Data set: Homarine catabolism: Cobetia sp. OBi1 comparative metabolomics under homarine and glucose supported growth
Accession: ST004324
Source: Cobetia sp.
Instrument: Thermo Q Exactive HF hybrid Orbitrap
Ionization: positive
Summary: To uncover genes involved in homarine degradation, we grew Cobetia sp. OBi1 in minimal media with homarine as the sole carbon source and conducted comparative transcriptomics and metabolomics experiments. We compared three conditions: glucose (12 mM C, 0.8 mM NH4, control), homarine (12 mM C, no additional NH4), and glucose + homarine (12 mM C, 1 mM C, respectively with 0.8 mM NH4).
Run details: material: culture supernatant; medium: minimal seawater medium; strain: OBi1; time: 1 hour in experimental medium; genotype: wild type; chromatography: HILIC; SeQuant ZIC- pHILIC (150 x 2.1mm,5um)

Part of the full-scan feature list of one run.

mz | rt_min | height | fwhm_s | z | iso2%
215.089 | 0.91 | 2.5e4 | 10 | - | -
149.118 | 0.91 | 2.4e4 | 8 | - | -
70.041 | 0.91 | 2.4e4 | 19 | - | -
121.029 | 0.91 | 2.3e4 | 12 | - | -
100.040 | 0.91 | 2.1e4 | 11 | - | -
241.004 | 0.91 | 2.0e4 | 28 | - | -
499.187 | 0.92 | 9.0e4 | 77 | - | -
472.176 | 0.92 | 3.5e4 | 27 | - | -
126.078 | 0.92 | 3.3e4 | 22 | - | -
399.395 | 0.92 | 2.0e4 | 28 | - | -
147.055 | 0.94 | 3.5e4 | 12 | - | -
97.051 | 0.94 | 2.2e4 | 12 | - | -
537.166 | 0.94 | 2.1e4 | 9 | - | -
120.081 | 0.94 | 1.9e4 | 11 | - | -
166.087 | 0.94 | 1.9e4 | 26 | - | -
127.123 | 0.94 | 1.8e4 | 30 | - | -
358.130 | 0.96 | 3.1e4 | 78 | - | -
180.102 | 0.96 | 2.1e4 | 21 | - | -
182.191 | 0.96 | 1.9e4 | 9 | - | -
316.285 | 0.97 | 2.5e4 | 23 | - | -
198.149 | 0.97 | 2.4e4 | 22 | - | -
397.142 | 0.97 | 1.9e4 | 26 | - | -
340.349 | 0.97 | 1.9e4 | 15 | - | -
370.139 | 0.97 | 1.8e4 | 10 | - | -
360.180 | 0.99 | 8.5e4 | 78 | - | -
203.101 | 0.99 | 2.3e4 | 58 | - | -
127.062 | 0.99 | 2.2e4 | 31 | - | -
330.264 | 0.99 | 2.0e4 | 30 | - | -
231.251 | 0.99 | 2.0e4 | 27 | - | -
681.485 | 0.99 | 1.7e4 | 6 | - | -
148.087 | 1.00 | 3.8e4 | 93 | - | -
104.037 | 1.00 | 3.8e4 | 83 | - | -
177.114 | 1.00 | 3.0e4 | 80 | - | -
165.991 | 1.00 | 2.1e4 | 8 | - | -
384.359 | 1.02 | 2.5e4 | 13 | - | -
240.233 | 1.02 | 1.9e4 | 15 | - | -
105.045 | 1.03 | 6.5e4 | 6 | - | -
153.077 | 1.03 | 2.6e4 | 76 | - | -
89.035 | 1.03 | 2.3e4 | 37 | - | -
243.207 | 1.03 | 2.3e4 | 32 | - | -
340.083 | 1.03 | 2.2e4 | 29 | - | -
164.971 | 1.03 | 1.9e4 | 50 | - | -
167.082 | 1.03 | 1.8e4 | 11 | - | -
297.041 | 1.05 | 2.6e4 | 15 | - | -
150.092 | 1.05 | 2.4e4 | 46 | - | -
182.118 | 1.06 | 2.2e4 | 38 | - | -
478.208 | 1.08 | 3.4e4 | 68 | - | -
113.046 | 1.08 | 2.1e4 | 23 | - | -
251.985 | 1.08 | 2.0e4 | 71 | - | -
164.082 | 1.08 | 1.9e4 | 6 | - | -
368.099 | 1.09 | 6.7e4 | 79 | - | -
224.100 | 1.09 | 3.7e4 | 50 | - | -
207.124 | 1.09 | 3.5e4 | 59 | - | -
263.084 | 1.09 | 3.5e4 | 88 | - | -
126.078 | 1.09 | 3.1e4 | 7 | - | -
290.153 | 1.09 | 2.8e4 | 10 | - | -
101.108 | 1.11 | 3.2e4 | 21 | - | -
338.093 | 1.11 | 2.9e4 | 13 | - | -
126.128 | 1.11 | 2.1e4 | 31 | - | -
349.165 | 1.11 | 1.9e4 | 14 | - | -
416.374 | 1.14 | 2.0e4 | 27 | - | -
77.039 | 1.14 | 1.9e4 | 31 | - | -
112.113 | 1.15 | 2.3e4 | 33 | - | -
167.093 | 1.17 | 2.4e4 | 68 | - | -
344.299 | 1.17 | 2.2e4 | 21 | - | -
168.113 | 1.17 | 1.8e4 | 14 | - | -
131.082 | 1.17 | 1.8e4 | 9 | - | -
105.045 | 1.19 | 7.1e4 | 7 | - | -
384.403 | 1.19 | 2.7e4 | 21 | - | -
334.311 | 1.19 | 1.9e4 | 6 | - | -
500.190 | 1.19 | 1.9e4 | 27 | - | -
195.123 | 1.20 | 3.0e4 | 38 | - | -
288.944 | 1.20 | 2.8e4 | 43 | - | -
191.111 | 1.20 | 2.3e4 | 62 | - | -
103.095 | 1.20 | 1.9e4 | 8 | - | -
279.060 | 1.22 | 3.4e4 | 21 | - | -
126.078 | 1.22 | 2.9e4 | 11 | - | -
312.041 | 1.22 | 2.9e4 | 58 | - | -
169.002 | 1.22 | 2.3e4 | 55 | - | -
308.140 | 1.22 | 2.0e4 | 8 | - | -
73.040 | 1.23 | 7.9e4 | 33 | - | -
82.053 | 1.23 | 3.7e4 | 28 | - | -
209.154 | 1.23 | 2.3e4 | 53 | - | -
182.191 | 1.23 | 2.1e4 | 15 | - | -
171.092 | 1.25 | 2.5e4 | 24 | - | -
62.983 | 1.25 | 2.2e4 | 63 | - | -
189.135 | 1.25 | 2.0e4 | 17 | - | -
185.165 | 1.25 | 1.9e4 | 16 | - | -
354.051 | 1.26 | 7.6e4 | 71 | - | -
262.092 | 1.26 | 5.4e4 | 81 | - | -
227.212 | 1.26 | 2.6e4 | 48 | - | -
318.301 | 1.26 | 2.3e4 | 27 | - | -
211.108 | 1.26 | 2.2e4 | 13 | - | -
159.031 | 1.26 | 2.0e4 | 32 | - | -
114.055 | 1.26 | 1.7e4 | 9 | - | -
105.045 | 1.28 | 8.3e4 | 20 | - | -
489.087 | 1.28 | 2.2e4 | 7 | - | -
227.482 | 1.28 | 2.2e4 | 12 | - | -
149.117 | 1.28 | 1.8e4 | 10 | - | -
146.981 | 1.29 | 6.0e4 | 87 | - | -
511.069 | 1.29 | 3.6e4 | 48 | - | -
187.144 | 1.29 | 1.9e4 | 13 | - | -
175.098 | 1.29 | 1.9e4 | 12 | - | -
89.060 | 1.29 | 1.9e4 | 18 | - | -
213.094 | 1.29 | 1.7e4 | 9 | - | -
140.011 | 1.31 | 2.1e4 | 10 | - | -
272.259 | 1.31 | 2.1e4 | 17 | - | -
191.129 | 1.31 | 2.0e4 | 20 | - | -
187.127 | 1.31 | 1.9e4 | 6 | - | -
231.251 | 1.32 | 1.9e4 | 13 | - | -
156.102 | 1.34 | 2.3e4 | 7 | - | -
323.057 | 1.34 | 1.8e4 | 4 | - | -
261.121 | 1.34 | 1.7e4 | 15 | - | -
126.078 | 1.36 | 3.0e4 | 20 | - | -
213.160 | 1.37 | 2.4e4 | 38 | - | -
423.182 | 1.37 | 2.1e4 | 6 | - | -
129.077 | 1.37 | 1.8e4 | 13 | - | -
156.150 | 1.39 | 1.9e4 | 13 | - | -
359.205 | 1.39 | 1.8e4 | 7 | - | -
412.122 | 1.40 | 7.1e4 | 7 | - | -
440.153 | 1.40 | 4.3e4 | 6 | - | -
231.077 | 1.40 | 2.2e4 | 42 | - | -
370.148 | 1.42 | 4.3e4 | 7 | - | -
279.159 | 1.42 | 3.7e4 | 21 | - | -
234.186 | 1.42 | 3.2e4 | 37 | - | -
449.338 | 1.42 | 2.8e4 | 35 | - | -
395.096 | 1.42 | 2.1e4 | 4 | - | -
265.159 | 1.43 | 1.2e5 | 8 | - | -
293.154 | 1.43 | 1.1e5 | 7 | 1 | -
702.215 | 1.43 | 3.6e4 | 4 | - | -
628.195 | 1.43 | 3.5e4 | 5 | - | -
171.186 | 1.43 | 2.0e4 | 23 | - | -
680.481 | 1.45 | 1.0e5 | 6 | 1 | -
663.454 | 1.45 | 6.7e4 | 7 | 1 | -
554.176 | 1.45 | 3.9e4 | 6 | - | -
275.118 | 1.45 | 3.8e4 | 14 | - | -
386.154 | 1.45 | 3.1e4 | 5 | - | -
336.217 | 1.45 | 3.1e4 | 10 | - | -
311.128 | 1.45 | 2.8e4 | 10 | - | -
236.165 | 1.46 | 1.4e5 | 7 | - | -
536.166 | 1.46 | 5.3e4 | 8 | - | -
464.374 | 1.46 | 4.8e4 | 85 | - | -
721.508 | 1.46 | 4.1e4 | 8 | 1 | -
342.117 | 1.46 | 3.8e4 | 6 | - | -
330.264 | 1.46 | 3.6e4 | 11 | - | -
202.217 | 1.46 | 3.0e4 | 6 | - | -
338.140 | 1.46 | 2.7e4 | 8 | - | -
227.475 | 1.46 | 2.2e4 | 7 | - | -
305.115 | 1.48 | 1.4e5 | 7 | - | -
340.191 | 1.48 | 1.3e5 | 8 | - | -
342.207 | 1.48 | 1.3e5 | 8 | 1 | -
235.112 | 1.48 | 9.8e4 | 8 | - | -
297.149 | 1.48 | 9.1e4 | 8 | - | -
386.196 | 1.48 | 9.0e4 | 8 | - | -
297.112 | 1.48 | 7.3e4 | 9 | - | -
356.186 | 1.48 | 7.0e4 | 10 | - | -
279.138 | 1.48 | 6.6e4 | 8 | - | -
300.123 | 1.48 | 6.2e4 | 5 | - | -
309.149 | 1.48 | 5.6e4 | 14 | - | -
321.089 | 1.48 | 5.5e4 | 7 | - | -
277.123 | 1.48 | 5.4e4 | 6 | - | -
222.104 | 1.48 | 4.9e4 | 6 | - | -
141.030 | 1.48 | 3.4e4 | 6 | - | -
383.197 | 1.48 | 3.2e4 | 6 | - | -
352.212 | 1.48 | 3.1e4 | 10 | - | -
303.159 | 1.48 | 3.1e4 | 8 | - | -
384.217 | 1.48 | 3.0e4 | 6 | - | -
388.158 | 1.48 | 3.0e4 | 4 | - | -
364.212 | 1.48 | 3.0e4 | 8 | - | -
355.935 | 1.48 | 2.5e4 | 47 | - | -
368.186 | 1.48 | 2.5e4 | 5 | - | -
258.280 | 1.48 | 2.3e4 | 68 | - | -
295.133 | 1.49 | 1.3e5 | 8 | 1 | -
227.103 | 1.49 | 1.3e5 | 7 | - | -
263.107 | 1.49 | 1.0e5 | 7 | - | -
422.143 | 1.49 | 8.8e4 | 8 | 1 | -
344.186 | 1.49 | 7.4e4 | 15 | - | -
358.165 | 1.49 | 6.4e4 | 8 | - | -
354.170 | 1.49 | 6.0e4 | 8 | - | -
338.196 | 1.49 | 5.8e4 | 8 | - | -
310.144 | 1.49 | 5.6e4 | 10 | - | -
388.212 | 1.49 | 5.3e4 | 31 | - | -
313.155 | 1.49 | 4.9e4 | 7 | - | -
314.233 | 1.49 | 4.9e4 | 12 | - | -
322.202 | 1.49 | 4.8e4 | 13 | - | -
334.202 | 1.49 | 4.6e4 | 12 | - | -
307.133 | 1.49 | 4.4e4 | 8 | - | -
354.207 | 1.49 | 4.0e4 | 8 | - | -
372.181 | 1.49 | 3.8e4 | 10 | - | -
289.144 | 1.49 | 3.6e4 | 7 | - | -
314.139 | 1.49 | 3.5e4 | 9 | - | -
336.181 | 1.49 | 3.5e4 | 9 | - | -
343.154 | 1.49 | 3.4e4 | 14 | - | -
362.142 | 1.49 | 3.4e4 | 4 | - | -
348.217 | 1.49 | 3.2e4 | 8 | - | -
269.175 | 1.49 | 3.0e4 | 9 | - | -
356.243 | 1.49 | 2.9e4 | 8 | - | -
326.139 | 1.49 | 2.8e4 | 10 | - | -
428.207 | 1.49 | 2.5e4 | 74 | - | -
147.081 | 1.49 | 2.5e4 | 10 | - | -
372.238 | 1.49 | 2.4e4 | 6 | - | -
277.144 | 1.49 | 2.2e4 | 5 | - | -
325.144 | 1.49 | 2.1e4 | 7 | - | -
279.102 | 1.51 | 8.5e4 | 8 | - | -
309.112 | 1.51 | 7.4e4 | 8 | - | -
283.165 | 1.51 | 6.1e4 | 7 | - | -
219.102 | 1.51 | 4.2e4 | 6 | - | -
323.128 | 1.51 | 3.5e4 | 8 | - | -
310.201 | 1.51 | 3.4e4 | 14 | - | -
275.164 | 1.51 | 3.2e4 | 9 | - | -
354.228 | 1.51 | 3.2e4 | 7 | - | -
340.212 | 1.51 | 3.0e4 | 8 | - | -
296.128 | 1.51 | 3.0e4 | 8 | - | -
324.181 | 1.51 | 2.8e4 | 7 | - | -
324.160 | 1.51 | 2.7e4 | 7 | - | -
350.233 | 1.51 | 2.4e4 | 7 | - | -
278.118 | 1.53 | 9.5e4 | 7 | - | -
302.233 | 1.53 | 5.9e4 | 7 | - | -
308.186 | 1.53 | 4.9e4 | 23 | - | -
293.058 | 1.53 | 4.9e4 | 6 | - | -
340.155 | 1.53 | 3.7e4 | 9 | - | -
287.164 | 1.53 | 3.3e4 | 10 | - | -
285.149 | 1.53 | 2.8e4 | 7 | - | -
350.197 | 1.53 | 2.7e4 | 9 | - | -
371.092 | 1.53 | 2.2e4 | 9 | - | -
473.265 | 1.54 | 1.3e5 | 11 | 1 | -
277.084 | 1.54 | 1.1e5 | 7 | - | -
239.164 | 1.54 | 5.2e4 | 16 | - | -
362.170 | 1.54 | 4.5e4 | 5 | - | -
273.149 | 1.54 | 4.5e4 | 12 | - | -
358.122 | 1.54 | 4.3e4 | 6 | - | -
320.186 | 1.54 | 4.1e4 | 11 | - | -
243.138 | 1.54 | 3.0e4 | 6 | - | -
346.202 | 1.54 | 2.9e4 | 7 | - | -
261.149 | 1.54 | 2.9e4 | 9 | - | -
251.107 | 1.56 | 1.3e5 | 12 | - | -
251.128 | 1.56 | 3.4e4 | 7 | - | -
284.222 | 1.56 | 2.1e4 | 5 | - | -
282.113 | 1.57 | 9.4e4 | 8 | - | -
288.217 | 1.57 | 7.6e4 | 9 | - | -
312.160 | 1.57 | 6.0e4 | 10 | - | -
253.123 | 1.57 | 5.8e4 | 15 | - | -
294.170 | 1.57 | 5.7e4 | 26 | - | -
243.159 | 1.57 | 4.2e4 | 7 | - | -
295.097 | 1.57 | 4.1e4 | 8 | - | -
280.176 | 1.57 | 3.9e4 | 11 | - | -
334.165 | 1.57 | 3.8e4 | 10 | - | -
241.180 | 1.57 | 3.5e4 | 10 | - | -
275.128 | 1.57 | 3.3e4 | 7 | - | -
306.113 | 1.57 | 3.0e4 | 4 | - | -
292.133 | 1.57 | 3.0e4 | 5 | - | -
88.051 | 1.57 | 2.8e4 | 5 | - | -
271.133 | 1.57 | 2.1e4 | 4 | - | -
258.207 | 1.59 | 5.7e4 | 14 | - | -
433.242 | 1.59 | 5.3e4 | 15 | - | -
207.081 | 1.59 | 5.0e4 | 7 | - | -
233.118 | 1.59 | 4.3e4 | 19 | - | -
240.196 | 1.59 | 4.0e4 | 15 | - | -
280.134 | 1.59 | 3.7e4 | 6 | - | -
332.186 | 1.59 | 3.6e4 | 22 | - | -
217.123 | 1.59 | 3.5e4 | 9 | - | -
326.197 | 1.59 | 2.9e4 | 10 | - | -
322.186 | 1.59 | 2.9e4 | 7 | - | -
235.133 | 1.59 | 2.7e4 | 8 | - | -
304.191 | 1.59 | 2.1e4 | 5 | - | -
247.165 | 1.61 | 8.5e4 | 10 | - | -
267.102 | 1.61 | 8.2e4 | 12 | - | -
261.124 | 1.61 | 6.8e4 | 10 | - | -
299.128 | 1.61 | 6.6e4 | 9 | - | -
225.149 | 1.61 | 6.1e4 | 19 | - | -
247.133 | 1.61 | 4.9e4 | 11 | - | -
249.091 | 1.61 | 4.9e4 | 9 | - | -
223.112 | 1.61 | 4.9e4 | 10 | - | -
292.223 | 1.61 | 4.6e4 | 13 | - | -
259.133 | 1.61 | 4.3e4 | 16 | - | -
157.123 | 1.61 | 4.2e4 | 12 | - | -
221.154 | 1.61 | 3.7e4 | 14 | - | -
210.197 | 1.61 | 3.6e4 | 10 | - | -
270.207 | 1.61 | 3.3e4 | 7 | - | -
266.139 | 1.61 | 3.0e4 | 6 | - | -
249.112 | 1.61 | 3.0e4 | 8 | - | -
251.165 | 1.61 | 2.9e4 | 9 | - | -
272.222 | 1.61 | 2.6e4 | 7 | - | -
330.170 | 1.61 | 2.5e4 | 13 | - | -
195.138 | 1.62 | 8.7e4 | 19 | - | -
324.238 | 1.62 | 5.7e4 | 8 | - | -
286.202 | 1.62 | 5.5e4 | 24 | - | -
296.207 | 1.62 | 4.6e4 | 7 | - | -
269.154 | 1.62 | 4.5e4 | 10 | - | -
279.180 | 1.62 | 3.8e4 | 8 | - | -
306.170 | 1.62 | 3.7e4 | 13 | - | -
261.112 | 1.62 | 3.7e4 | 14 | - | -
304.155 | 1.62 | 3.5e4 | 8 | - | -
171.138 | 1.62 | 3.3e4 | 12 | - | -
293.196 | 1.62 | 3.3e4 | 9 | - | -
292.191 | 1.62 | 3.2e4 | 11 | - | -
134.097 | 1.62 | 3.1e4 | 8 | - | -
112.062 | 1.64 | 1.1e5 | 18 | - | -
450.194 | 1.64 | 9.3e4 | 16 | - | -
272.186 | 1.64 | 6.9e4 | 23 | - | -
209.118 | 1.64 | 6.4e4 | 15 | - | -
273.089 | 1.64 | 5.4e4 | 8 | - | -
227.128 | 1.64 | 4.9e4 | 18 | - | -
252.123 | 1.64 | 4.1e4 | 9 | - | -
177.114 | 1.64 | 3.6e4 | 11 | - | -
241.144 | 1.64 | 3.6e4 | 7 | - | -
234.170 | 1.64 | 2.4e4 | 7 | - | -
191.164 | 1.65 | 1.2e5 | 9 | - | -
342.080 | 1.65 | 9.6e4 | 8 | - | -
274.201 | 1.65 | 8.9e4 | 19 | - | -
222.149 | 1.65 | 8.9e4 | 20 | - | -
181.123 | 1.65 | 8.1e4 | 19 | - | -
252.181 | 1.65 | 8.0e4 | 8 | - | -
272.143 | 1.65 | 5.7e4 | 12 | - | -
238.165 | 1.65 | 5.7e4 | 8 | - | -
254.175 | 1.65 | 5.7e4 | 24 | - | -
280.212 | 1.65 | 5.5e4 | 8 | - | -
229.144 | 1.65 | 5.4e4 | 12 | - | -
225.091 | 1.65 | 4.8e4 | 11 | - | -
199.133 | 1.65 | 4.4e4 | 30 | - | -
113.060 | 1.65 | 3.8e4 | 18 | - | -
237.149 | 1.65 | 3.7e4 | 10 | - | -
308.128 | 1.65 | 3.2e4 | 6 | - | -
220.170 | 1.65 | 2.4e4 | 11 | - | -
98.985 | 1.67 | 1.2e5 | 9 | - | -
253.086 | 1.67 | 1.2e5 | 15 | - | -
235.154 | 1.67 | 1.0e5 | 8 | - | -
326.254 | 1.67 | 8.6e4 | 10 | - | -
111.081 | 1.67 | 8.5e4 | 17 | - | -
165.091 | 1.67 | 8.2e4 | 23 | - | -
345.169 | 1.67 | 7.6e4 | 8 | - | -
235.075 | 1.67 | 7.4e4 | 7 | - | -
245.096 | 1.67 | 6.7e4 | 16 | - | -
172.170 | 1.67 | 6.6e4 | 11 | - | -
241.086 | 1.67 | 5.8e4 | 7 | - | -
298.144 | 1.67 | 5.5e4 | 16 | - | -
140.011 | 1.67 | 5.2e4 | 11 | - | -
282.170 | 1.67 | 5.2e4 | 21 | - | -
223.133 | 1.67 | 5.1e4 | 9 | - | -
203.107 | 1.67 | 4.1e4 | 13 | - | -
298.202 | 1.67 | 4.0e4 | 13 | - | -
324.217 | 1.67 | 4.0e4 | 23 | - | -
217.089 | 1.67 | 3.6e4 | 16 | - | -
197.154 | 1.67 | 3.6e4 | 17 | - | -
253.144 | 1.67 | 3.1e4 | 7 | - | -
250.087 | 1.67 | 2.8e4 | 6 | - | -
266.174 | 1.68 | 8.4e4 | 8 | - | -
240.181 | 1.68 | 8.1e4 | 8 | - | -
221.138 | 1.68 | 7.4e4 | 7 | - | -
192.139 | 1.68 | 7.3e4 | 20 | - | -
273.127 | 1.68 | 7.1e4 | 11 | - | -
282.206 | 1.68 | 6.9e4 | 14 | - | -
193.123 | 1.68 | 6.3e4 | 14 | - | -
185.118 | 1.68 | 6.3e4 | 7 | - | -
266.196 | 1.68 | 6.2e4 | 7 | - | -
249.170 | 1.68 | 6.1e4 | 9 | - | -
171.102 | 1.68 | 5.9e4 | 6 | - | -
310.223 | 1.68 | 5.1e4 | 12 | - | -
294.207 | 1.68 | 4.0e4 | 33 | - | -
165.128 | 1.68 | 3.9e4 | 6 | - | -
235.181 | 1.68 | 3.9e4 | 8 | - | -
280.155 | 1.68 | 3.8e4 | 21 | - | -
288.181 | 1.68 | 3.7e4 | 27 | - | -
292.155 | 1.68 | 3.4e4 | 21 | - | -
245.118 | 1.68 | 3.2e4 | 11 | - | -
223.170 | 1.68 | 3.0e4 | 13 | - | -
77.039 | 1.68 | 2.7e4 | 7 | - | -
274.144 | 1.68 | 2.6e4 | 12 | - | -
209.154 | 1.70 | 8.0e4 | 19 | - | -
248.128 | 1.70 | 5.4e4 | 15 | - | -
252.217 | 1.70 | 5.0e4 | 6 | - | -
221.117 | 1.70 | 2.4e4 | 7 | - | -
224.186 | 1.71 | 1.4e5 | 7 | - | -
296.243 | 1.71 | 1.3e5 | 7 | - | -
173.081 | 1.71 | 1.1e5 | 9 | - | -
284.186 | 1.71 | 1.1e5 | 15 | - | -
180.175 | 1.71 | 7.9e4 | 6 | - | -
178.123 | 1.71 | 7.7e4 | 51 | - | -
115.076 | 1.71 | 6.4e4 | 22 | - | -
208.170 | 1.71 | 5.8e4 | 19 | - | -
257.234 | 1.71 | 4.9e4 | 7 | - | -
295.212 | 1.71 | 4.3e4 | 5 | - | -
270.170 | 1.71 | 4.2e4 | 30 | - | -
211.170 | 1.71 | 4.1e4 | 21 | - | -
170.027 | 1.71 | 4.0e4 | 16 | - | -
155.070 | 1.71 | 3.2e4 | 8 | - | -
195.102 | 1.71 | 2.7e4 | 10 | - | -
105.034 | 1.73 | 1.1e5 | 11 | - | -
169.086 | 1.73 | 1.0e5 | 9 | - | -
101.097 | 1.73 | 9.9e4 | 7 | - | -
211.133 | 1.73 | 9.6e4 | 15 | - | -
250.053 | 1.73 | 8.4e4 | 7 | - | -
123.117 | 1.73 | 7.8e4 | 22 | - | -
148.097 | 1.73 | 7.1e4 | 5 | - | -
262.165 | 1.73 | 6.8e4 | 15 | - | -
197.118 | 1.73 | 6.0e4 | 20 | - | -
111.045 | 1.73 | 5.5e4 | 6 | - | -
232.170 | 1.73 | 5.5e4 | 16 | - | -
105.070 | 1.73 | 5.4e4 | 39 | - | -
83.086 | 1.74 | 1.0e5 | 7 | - | -
